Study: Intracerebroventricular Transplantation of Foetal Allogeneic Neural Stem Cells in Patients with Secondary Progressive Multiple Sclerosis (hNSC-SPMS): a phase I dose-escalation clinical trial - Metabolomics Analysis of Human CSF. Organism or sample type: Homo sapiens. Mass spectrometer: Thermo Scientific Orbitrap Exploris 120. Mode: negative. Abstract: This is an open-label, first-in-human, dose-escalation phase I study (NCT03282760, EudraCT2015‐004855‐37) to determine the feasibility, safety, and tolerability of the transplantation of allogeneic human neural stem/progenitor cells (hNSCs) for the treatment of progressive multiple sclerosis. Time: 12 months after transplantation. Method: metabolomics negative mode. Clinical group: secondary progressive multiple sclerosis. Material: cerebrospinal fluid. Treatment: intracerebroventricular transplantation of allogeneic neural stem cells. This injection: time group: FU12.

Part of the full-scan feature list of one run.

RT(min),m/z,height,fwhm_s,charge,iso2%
0.79,604.935,1.3e5,3,-,-
0.79,606.999,1.3e5,1,-,-
0.79,645.430,1.2e5,2,2,-
0.79,572.959,1.2e5,2,-,-
0.79,610.935,7.9e5,6,-,-
0.79,567.006,4.3e5,6,-,-
0.79,599.457,4.2e5,6,-,-
0.79,709.979,3.9e5,3,-,-
0.79,497.963,3.4e5,3,-,-
0.79,778.935,3.2e5,6,-,-
0.79,757.901,3.1e5,4,1,-
0.79,839.904,3.1e5,5,-,-
0.79,802.897,3.0e5,6,-,-
0.79,798.903,2.7e5,6,-,-
0.79,649.009,2.7e5,4,-,-
0.79,734.442,2.4e5,6,-,-
0.79,712.906,2.4e5,5,-,-
0.79,921.907,2.4e5,3,-,-
0.79,720.893,2.2e5,7,-,-
0.79,782.929,2.2e5,3,-,-
0.79,553.960,2.0e5,6,-,-
0.79,494.949,2.0e5,8,-,-
0.79,689.475,2.0e5,1,-,-
0.79,806.987,1.7e5,3,-,-
0.79,766.419,1.7e5,4,-,-
0.79,552.991,1.5e5,3,-,-
0.79,93.021,1.3e5,22,-,-
0.79,742.959,1.1e5,2,-,-
0.80,320.997,5.3e5,9,-,-
0.80,227.101,2.8e5,6,-,-
0.80,741.927,2.7e5,6,-,-
0.80,676.965,2.1e5,2,-,-
0.80,876.913,1.6e5,1,-,-
0.80,625.940,1.5e5,2,-,-
0.80,683.885,1.4e5,2,-,-
0.80,590.968,8.4e5,7,-,-
0.80,696.932,4.0e5,7,-,-
0.80,672.971,3.4e5,8,-,-
0.80,884.899,3.0e5,6,-,-
0.80,618.923,2.9e5,6,-,-
0.80,736.924,2.5e5,6,-,-
0.80,631.434,1.7e5,1,-,-
0.80,113.994,1.3e5,4,-,-
0.80,622.944,1.2e5,1,-,-
0.81,508.964,8.0e5,8,-,-
0.81,548.957,5.9e5,7,-,-
0.81,614.929,4.0e5,7,-,-
0.81,577.921,2.6e5,5,-,-
0.81,634.897,2.2e5,2,-,-
0.81,576.952,2.2e5,8,-,-
0.81,724.887,1.9e5,2,-,-
0.81,524.939,1.9e5,3,-,-
0.81,691.901,1.7e5,2,-,-
0.81,412.946,1.7e5,1,-,-
0.81,536.919,1.6e5,1,-,-
0.81,560.909,1.4e5,1,-,-
0.81,434.949,1.2e6,8,-,-
0.81,540.913,5.6e5,8,-,-
0.81,532.926,3.6e5,7,-,-
0.81,646.877,3.5e5,7,-,-
0.81,752.842,2.3e5,1,-,-
0.81,521.925,2.2e5,2,-,-
0.81,638.890,2.0e5,6,-,-
0.81,662.851,1.6e5,2,-,-
0.81,678.882,1.3e5,1,-,-
0.81,548.900,1.1e5,1,-,-
0.81,85.029,7.8e4,2,-,-
0.82,116.973,1.2e6,2,-,-
0.82,156.991,6.7e5,8,-,-
0.82,215.033,4.5e5,1,-,-
0.82,173.009,3.8e5,1,-,-
0.82,384.951,3.7e5,2,-,-
0.82,502.936,3.3e5,8,-,-
0.82,94.981,3.2e5,2,-,-
0.82,572.918,2.6e5,7,-,-
0.82,686.870,2.5e5,6,-,-
0.82,604.867,2.2e5,3,-,-
0.82,490.915,2.1e5,2,-,-
0.82,608.900,1.9e5,1,-,-
0.82,112.988,1.7e5,3,-,-
0.82,744.854,1.5e5,1,-,-
0.82,580.848,1.5e5,2,-,-
0.82,386.943,1.3e5,2,-,-
0.82,519.908,1.2e5,1,-,-
0.82,248.940,1.1e5,4,-,-
0.82,574.907,1.1e5,1,-,-
0.82,792.834,1.1e5,1,-,-
0.82,142.975,9.5e4,2,-,-
0.82,474.941,7.0e5,8,1,-
0.82,262.955,5.9e5,8,-,-
0.82,564.874,4.5e5,2,-,-
0.82,272.958,4.4e5,3,-,-
0.82,226.996,4.2e5,3,-,-
0.82,302.948,3.5e5,3,-,-
0.82,420.933,3.4e5,2,-,-
0.82,368.919,3.0e5,3,-,-
0.82,338.930,2.8e5,3,-,-
0.82,450.923,2.7e5,3,-,-
0.82,670.838,2.3e5,2,-,-
0.82,460.925,2.0e5,2,-,-
0.82,556.887,2.0e5,2,-,-
0.82,546.825,2.0e5,2,-,-
0.82,326.966,1.4e5,2,-,-
0.82,526.897,1.3e5,2,-,-
0.82,330.943,1.3e5,2,-,-
0.82,426.936,1.2e5,2,-,-
0.82,114.980,1.1e5,3,-,-
0.82,620.840,1.1e5,2,-,-
0.82,750.766,1.0e5,2,-,-
0.82,111.009,1.0e5,5,-,-
0.82,792.776,1.0e5,1,-,-
0.82,776.803,9.7e4,2,-,-
0.82,422.949,8.8e4,1,-,-
0.82,550.858,8.3e4,2,-,-
0.82,768.816,8.1e4,2,-,-
0.82,882.767,7.8e4,2,-,-
0.83,352.945,1.4e6,3,1,-
0.83,392.938,8.6e5,3,-,-
0.83,458.910,6.5e5,2,-,-
0.83,220.945,4.8e5,4,-,-
0.83,498.902,3.9e5,2,-,-
0.83,588.835,2.9e5,2,-,-
0.83,522.864,2.5e5,2,-,-
0.83,173.104,2.4e5,5,-,-
0.83,408.912,2.2e5,3,-,-
0.83,474.884,2.2e5,3,-,-
0.83,378.922,2.0e5,2,-,-
0.83,628.828,1.8e5,2,-,-
0.83,102.957,1.8e5,3,-,-
0.83,604.809,1.7e5,2,-,-
0.83,694.799,1.7e5,2,-,-
0.83,514.876,1.7e5,2,-,-
0.83,734.792,1.5e5,2,-,-
0.83,652.789,1.4e5,2,-,-
0.83,644.802,1.3e5,2,-,-
0.83,710.831,1.3e5,2,-,-
0.83,144.975,1.2e5,4,-,-
0.83,145.098,1.2e5,1,-,-
0.83,596.879,1.2e5,2,-,-
0.83,416.842,1.2e5,2,-,-
0.83,538.837,1.2e5,2,-,-
0.83,367.882,1.1e5,1,-,-
0.83,710.774,9.3e4,1,-,-
0.83,840.699,9.2e4,1,-,-
0.83,176.984,8.4e4,4,-,-
0.83,840.757,8.3e4,1,-,-
0.83,180.952,7.9e4,4,-,-
0.83,206.929,6.8e4,2,-,-
0.83,310.935,1.2e6,3,-,-
0.83,376.907,6.8e5,2,-,-
0.83,416.899,4.7e5,2,-,-
0.83,482.871,4.0e5,2,-,-
0.83,612.797,2.6e5,2,-,-
0.83,440.860,2.1e5,2,-,-
0.83,506.832,1.7e5,2,-,-
0.83,432.873,1.5e5,3,-,-
0.83,498.845,1.4e5,2,-,-
0.83,344.932,1.4e5,3,-,-
0.83,718.761,1.3e5,2,-,-
0.83,296.919,1.3e5,2,-,-
0.83,628.771,1.2e5,2,-,-
0.83,410.904,1.2e5,3,-,-
0.83,484.887,9.4e4,2,-,-
0.83,450.897,9.2e4,3,-,-
0.83,288.932,8.8e4,1,-,-
0.83,734.735,8.4e4,2,-,-
0.83,402.884,7.5e4,1,-,-
0.83,562.799,7.2e4,1,-,-
0.83,456.834,6.8e4,2,-,-
0.83,400.868,3.8e5,2,-,-
0.83,286.916,3.3e5,4,-,-
0.83,294.904,2.0e5,3,-,-
0.83,444.894,1.4e5,2,-,-
0.83,362.891,9.2e4,2,-,-
0.84,162.960,1.3e6,4,-,-
0.84,228.932,1.1e6,3,-,-
0.84,244.963,4.5e5,4,-,-
0.84,334.896,4.4e5,2,-,-
0.84,188.939,4.4e5,2,-,-
0.84,190.955,3.6e5,3,-,-
0.84,268.924,3.1e5,2,-,-
0.84,122.968,2.9e5,4,-,-
0.84,326.909,2.6e5,3,-,-
0.84,244.906,2.0e5,3,-,-
0.84,304.940,2.0e5,4,-,-
0.84,392.881,1.8e5,2,-,-
0.84,178.934,1.8e5,4,-,-
0.84,206.950,1.6e5,3,-,-
0.84,328.901,1.6e5,3,-,-
0.84,140.978,1.4e5,4,-,-
0.84,368.894,1.3e5,3,-,-
0.84,312.914,1.1e5,2,-,-
0.84,350.870,1.0e5,2,-,-
0.84,408.855,9.1e4,1,-,-
0.84,824.725,9.1e4,2,-,-
0.84,220.919,9.0e4,3,-,-
0.84,166.957,7.6e4,3,-,-
0.84,522.806,7.2e4,2,-,-
0.84,516.868,6.8e4,2,-,-
0.84,222.937,3.6e5,4,-,-
